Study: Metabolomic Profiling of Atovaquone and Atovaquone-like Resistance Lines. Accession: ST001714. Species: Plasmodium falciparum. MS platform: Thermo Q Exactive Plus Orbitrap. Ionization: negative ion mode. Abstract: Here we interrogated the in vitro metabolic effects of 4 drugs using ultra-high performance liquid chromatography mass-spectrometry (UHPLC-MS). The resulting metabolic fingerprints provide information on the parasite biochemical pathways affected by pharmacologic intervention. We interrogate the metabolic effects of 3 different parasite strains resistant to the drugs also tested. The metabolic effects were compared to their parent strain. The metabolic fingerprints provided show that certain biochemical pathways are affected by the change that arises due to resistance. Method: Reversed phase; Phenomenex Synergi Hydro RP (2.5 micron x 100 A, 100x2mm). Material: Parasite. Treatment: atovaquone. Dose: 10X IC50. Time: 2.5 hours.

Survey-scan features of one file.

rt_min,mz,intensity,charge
14.98,688.332,1.1e5,-
14.99,184.986,5.0e5,-
14.99,264.907,4.2e5,-
14.99,732.121,4.0e5,-
14.99,264.995,3.7e5,-
14.99,283.925,3.1e5,-
14.99,131.944,2.1e5,-
14.99,377.885,1.8e5,-
14.99,137.061,1.5e5,-
14.99,181.014,1.5e5,-
14.99,167.978,1.5e5,-
14.99,288.938,1.2e5,-
15.00,175.061,5.1e5,1
15.00,213.964,2.3e5,-
15.00,116.921,2.1e5,-
15.00,421.681,1.8e5,2
15.00,213.077,1.5e5,-
15.00,265.008,1.3e5,-
15.00,142.087,1.2e5,-
15.00,128.950,1.0e5,-
15.00,423.056,8.9e4,-
15.01,616.005,1.0e5,-
15.02,169.087,2.7e5,-
15.02,264.897,1.9e5,-
15.02,585.076,1.8e5,-
15.02,595.276,1.8e5,1
15.02,638.031,1.8e5,-
15.02,344.143,1.0e5,-
15.03,542.297,3.1e5,1
15.03,164.035,2.1e5,-
15.03,250.121,1.5e5,-
15.03,196.134,1.4e5,-
15.03,284.223,1.2e5,-
15.03,115.004,1.1e5,-
15.03,599.305,1.0e5,-
15.03,395.111,9.4e4,-
15.03,288.975,8.7e4,-
15.04,129.092,3.9e5,-
15.04,163.061,2.2e5,-
15.04,323.131,1.5e5,-
15.04,397.060,1.4e5,-
15.04,654.904,1.2e5,-
15.04,439.159,1.1e5,-
15.04,603.261,1.0e5,1
15.05,157.051,2.7e5,-
15.05,390.048,1.3e5,-
15.05,471.215,1.3e5,2
15.05,308.978,9.4e4,-
15.06,748.921,5.7e5,1
15.06,371.538,5.7e5,-
15.06,504.944,3.1e5,-
15.06,344.136,1.7e5,-
15.06,363.143,1.5e5,-
15.06,429.086,1.3e5,-
15.06,787.943,1.1e5,-
15.06,520.609,1.0e5,-
15.06,410.927,8.7e4,-
15.07,199.061,1.6e5,-
15.08,442.017,4.5e5,1
15.08,387.130,3.2e5,-
15.08,153.103,2.5e5,-
15.08,469.208,1.9e5,1
15.08,264.910,1.7e5,-
15.08,508.976,1.6e5,-
15.08,543.965,1.0e5,-
15.09,395.102,2.8e5,-
15.09,784.150,2.4e5,1
15.09,372.040,1.5e5,-
15.09,409.559,1.1e5,-
15.09,793.931,1.1e5,-
15.09,826.113,1.1e5,-
15.10,303.193,3.9e5,1
15.10,240.977,3.2e5,-
15.10,401.562,3.1e5,2
15.10,989.957,2.5e5,1
15.10,199.969,2.5e5,-
15.10,286.166,2.2e5,1
15.10,279.148,1.4e5,-
15.10,418.955,1.3e5,-
15.10,260.488,1.2e5,-
15.10,262.122,1.1e5,-
15.10,176.936,1.1e5,-
15.11,238.892,2.4e5,-
15.11,305.161,1.3e5,-
15.13,158.922,2.9e5,-
15.14,524.961,2.9e5,-
15.14,272.161,2.0e5,-
15.14,532.443,1.7e5,2
15.14,973.158,1.5e5,1
15.14,313.142,1.3e5,-
15.14,618.921,9.2e4,-
15.15,603.956,3.4e5,1
15.15,158.923,3.0e5,-
15.15,200.093,2.2e5,-
15.15,517.178,9.8e4,-
15.16,160.935,2.3e5,-
15.16,528.237,1.5e5,-
15.16,214.109,1.5e5,-
15.16,308.138,1.2e5,-
15.17,238.072,2.7e5,-
15.17,158.923,2.3e5,-
15.17,252.992,1.3e5,-
15.17,450.152,1.3e5,-
15.17,506.108,1.4e5,-
15.17,174.085,1.3e5,-
15.18,617.585,3.3e5,2
15.18,505.868,1.3e5,-
15.18,528.738,9.3e4,-
15.19,138.092,1.2e5,-
15.19,132.030,1.1e5,-
15.19,401.016,9.1e4,-
15.20,117.019,8.7e4,-
15.21,195.150,3.5e5,1
15.21,175.036,3.1e5,-
15.21,415.354,1.9e5,1
15.21,707.199,1.7e5,1
15.21,407.204,1.4e5,-
15.21,296.223,9.8e4,-
15.22,723.193,2.7e5,-
15.22,244.192,1.4e5,-
15.23,633.049,1.4e5,-
15.25,282.208,1.2e5,-
15.25,282.148,1.0e5,-
15.25,252.091,8.8e4,-
15.26,187.061,4.3e5,-
15.26,388.271,3.7e5,1
15.26,230.140,2.8e5,1
15.26,287.198,2.2e5,-
15.26,203.093,1.9e5,-
15.26,397.307,1.3e5,1
15.26,302.161,1.2e5,-
15.26,357.276,1.2e5,1
15.26,158.090,1.0e5,-
15.27,141.092,6.5e5,1
15.27,264.137,5.4e5,1
15.27,411.396,2.5e5,1
15.27,374.255,2.3e5,1
15.27,296.187,2.2e5,-
15.27,143.071,2.1e5,-
15.27,332.208,1.9e5,-
15.27,225.113,1.9e5,1
15.27,260.150,1.9e5,-
15.27,181.087,1.8e5,-
15.27,515.406,1.4e5,1
15.27,259.166,1.4e5,-
15.27,191.092,1.3e5,-
15.27,227.129,1.3e5,-
15.27,212.129,1.2e5,-
15.27,316.249,1.2e5,-
15.27,156.075,1.2e5,-
15.27,213.113,1.1e5,-
15.27,302.197,1.1e5,-
15.27,241.085,1.0e5,-
15.27,258.207,9.4e4,-
15.27,299.234,9.3e4,-
15.27,272.223,9.2e4,-
15.28,316.213,3.5e5,1
15.28,276.199,2.2e5,-
15.29,270.208,2.4e5,-
15.29,820.131,1.0e5,-
15.29,300.218,9.6e4,-
15.30,200.166,1.5e5,-
15.30,215.176,1.1e5,-
15.31,228.124,2.2e5,-
15.31,314.234,1.6e5,-
15.31,297.218,1.5e5,-
15.31,125.097,1.4e5,-
15.31,212.093,1.3e5,-
15.31,215.056,1.2e5,-
15.32,300.254,5.7e5,1
15.32,549.952,1.6e5,-
15.32,623.269,9.5e4,-
15.32,173.129,9.4e4,-
15.32,318.192,8.8e4,-
15.33,254.067,6.4e5,1
15.33,275.069,5.2e5,1
15.33,113.097,2.6e5,-
15.33,289.166,2.2e5,-
15.33,222.150,2.1e5,-
15.33,289.093,1.9e5,-
15.33,258.135,1.5e5,-
15.33,258.171,1.4e5,-
15.33,373.151,1.3e5,-
15.33,191.093,1.2e5,-
15.33,201.113,9.8e4,-
15.34,266.213,1.8e5,1
15.36,247.155,8.6e4,-
15.37,212.166,1.9e5,-
15.37,173.118,1.0e5,-
15.38,288.218,1.1e5,-
15.38,205.050,1.1e5,-
15.38,194.030,1.1e5,-
15.38,211.098,1.1e5,-
15.38,650.621,9.3e4,2
15.38,190.077,9.1e4,-
15.40,227.093,2.8e5,1
15.40,224.129,2.5e5,1
15.40,195.027,1.1e5,-
15.40,343.260,8.9e4,-
15.40,204.054,8.7e4,-
15.43,214.145,3.4e5,1
15.43,577.771,2.2e5,2
15.43,182.010,1.4e5,-
15.44,179.035,2.6e5,-
15.44,298.239,1.4e5,-
15.44,161.043,1.3e5,-
15.45,244.999,4.1e5,-
15.45,392.264,3.6e5,1
15.45,191.073,3.5e5,-
15.45,228.197,2.2e5,1
15.45,348.257,1.8e5,1
15.45,271.166,1.6e5,-
15.45,154.087,1.2e5,-
15.45,151.020,1.0e5,-
15.45,221.139,9.4e4,-
15.46,187.007,4.7e5,1
15.47,391.267,1.8e5,-
15.48,266.153,1.2e5,-
15.50,231.124,1.1e5,-
15.51,260.187,3.0e5,1
15.51,230.176,3.0e5,-
15.51,290.197,2.6e5,1
15.51,401.339,2.4e5,1
15.51,509.746,2.3e5,2
15.51,113.061,1.7e5,-
15.51,254.140,1.4e5,-
15.51,276.182,1.4e5,-
15.51,270.171,1.3e5,-
15.51,223.020,1.3e5,-
15.51,215.093,1.2e5,-
15.51,265.127,1.1e5,-
15.51,162.043,1.1e5,-
15.51,127.001,8.8e4,-
15.52,318.246,8.8e4,-
15.54,474.674,2.0e5,2
15.54,329.172,1.1e5,-
15.56,371.060,4.0e5,1
15.56,272.150,1.1e5,1
15.57,333.111,5.8e5,1
15.57,343.140,2.8e5,1
15.57,603.262,2.3e5,1
15.57,385.187,1.5e5,1
15.58,397.168,2.2e5,1
15.58,457.245,1.4e5,1
15.61,285.255,1.2e5,1
15.62,355.261,5.8e5,1
15.62,469.278,1.2e5,1
15.66,761.358,1.4e5,1
15.66,272.187,1.2e5,1
15.68,385.308,1.5e5,1
15.69,400.326,1.3e5,-
15.71,375.279,1.4e5,1
15.71,339.302,1.1e5,1
15.72,399.323,5.5e5,-
15.75,532.187,6.5e5,2
15.75,590.927,1.1e5,-
15.76,766.109,9.4e4,1
15.77,499.413,4.2e5,1
15.77,415.282,1.7e5,1
15.78,390.287,1.1e5,1
15.79,374.255,2.0e5,1
15.79,402.286,9.7e4,1
15.81,391.209,9.4e4,1
15.82,327.198,5.5e5,1
15.82,259.136,2.8e5,1
15.82,317.092,1.7e5,1
15.82,326.202,1.3e5,1
15.84,323.109,8.8e4,-
15.85,404.266,1.2e5,-
15.86,265.127,3.2e5,1
15.86,264.131,1.6e5,1
15.87,389.303,1.1e5,1
15.87,420.297,9.0e4,1
15.89,301.213,9.8e4,1
15.90,299.234,1.5e5,1
15.94,517.422,6.3e5,1
15.94,256.228,2.5e5,1
15.97,486.691,9.0e4,2
15.99,339.145,1.5e5,1
16.02,393.290,2.8e5,1
16.02,446.349,1.1e5,1
16.02,417.334,1.0e5,1
16.03,345.276,3.2e5,1
16.03,392.264,1.4e5,1
16.03,266.213,9.0e4,1
16.03,531.402,8.8e4,1
16.05,285.255,3.0e5,1
16.06,401.339,2.6e5,1
16.06,406.281,2.4e5,1
16.06,808.120,1.1e5,1
16.06,395.286,8.6e4,-
16.09,359.125,4.0e5,1
16.11,656.303,1.2e5,1
16.12,268.228,3.9e5,1
16.12,274.203,1.8e5,1
16.15,287.198,2.9e5,-
16.15,270.244,1.5e5,1
16.15,387.287,1.3e5,1
16.18,658.118,1.0e5,1
16.19,763.364,2.4e5,1
16.19,355.140,1.0e5,1
16.19,381.178,8.7e4,2
16.22,259.166,3.0e5,1
16.24,290.197,1.0e5,-
16.25,339.145,1.4e5,1
16.28,441.298,1.7e5,1
16.28,254.140,1.6e5,1
16.28,472.303,1.3e5,1
16.28,429.297,1.3e5,1
16.28,440.314,1.2e5,1
16.28,570.449,1.0e5,1
16.30,294.133,5.6e5,1
16.30,425.266,4.7e5,1
16.30,317.158,4.1e5,1
16.30,372.240,2.4e5,1
16.30,370.119,9.5e4,1
16.30,447.248,9.1e4,1
16.30,371.256,9.0e4,1
16.32,914.389,9.3e4,1
16.38,326.198,4.3e5,1
16.38,302.197,2.1e5,1
16.39,272.187,1.5e5,-
16.39,278.176,1.4e5,1
16.39,636.199,9.2e4,1
16.41,324.255,2.3e5,1
16.42,310.239,5.7e5,1
16.49,260.187,1.4e5,1
16.53,401.339,2.2e5,1
16.53,392.264,1.6e5,1
16.53,250.181,1.2e5,1
16.53,355.140,1.0e5,1
16.57,405.283,5.4e5,-
16.57,339.145,1.5e5,1
16.57,445.365,1.4e5,1
16.57,460.365,9.7e4,1
16.57,368.242,8.7e4,-
16.58,268.192,1.0e5,1
16.61,284.187,3.9e5,1
16.61,601.516,3.9e5,1
16.61,382.258,3.2e5,1
16.61,544.433,2.0e5,1
16.61,503.388,2.0e5,1
16.62,303.192,1.9e5,-
16.62,373.307,1.3e5,1
16.66,258.135,3.6e5,1
16.70,515.406,9.3e4,-
16.70,342.229,9.1e4,1
16.72,264.137,4.4e5,1
16.72,316.213,4.1e5,1
16.72,388.271,3.3e5,1
16.72,387.287,1.9e5,1
16.72,500.415,1.5e5,-
16.72,397.307,1.3e5,1
16.73,443.349,1.1e5,-
16.74,252.197,1.4e5,1
16.75,499.412,5.0e5,-
16.75,299.271,2.6e5,-
16.75,457.329,1.6e5,1
16.76,429.370,6.1e5,1
16.76,332.262,4.4e5,1
16.76,352.247,2.8e5,1
16.76,299.006,1.8e5,1
16.76,265.200,9.9e4,-
16.77,376.269,1.7e5,1
16.78,513.391,9.5e4,1
16.79,264.197,5.5e5,-
16.79,331.265,9.4e4,-
16.84,390.248,1.1e5,1
16.84,483.417,8.9e4,1
16.85,258.171,1.6e5,1
16.91,425.302,2.7e5,1
16.91,420.287,1.1e5,1
16.91,313.120,9.9e4,1
16.93,441.297,5.4e5,1
16.95,371.255,2.5e5,1
16.95,447.248,1.6e5,1
16.95,372.239,1.1e5,1
16.96,317.157,3.5e5,1
16.96,370.119,9.3e4,1
16.96,376.136,9.2e4,1
16.97,588.168,8.9e4,1
16.99,435.052,1.1e5,1
16.99,375.031,8.8e4,1
17.00,552.438,5.6e5,1
17.01,260.150,2.0e5,1
17.01,289.213,1.2e5,1
17.01,402.298,1.0e5,1
17.02,375.279,3.9e5,1
17.02,339.302,3.3e5,1
17.02,385.308,3.1e5,1
17.02,260.187,1.4e5,1
17.05,422.303,4.4e5,1
17.06,377.294,8.7e4,-
17.07,252.161,1.4e5,1
17.07,339.145,1.3e5,1
17.08,359.255,4.5e5,1
17.08,369.276,1.5e5,1
17.08,255.172,1.5e5,-
17.08,419.339,1.4e5,1
17.08,301.213,9.9e4,1
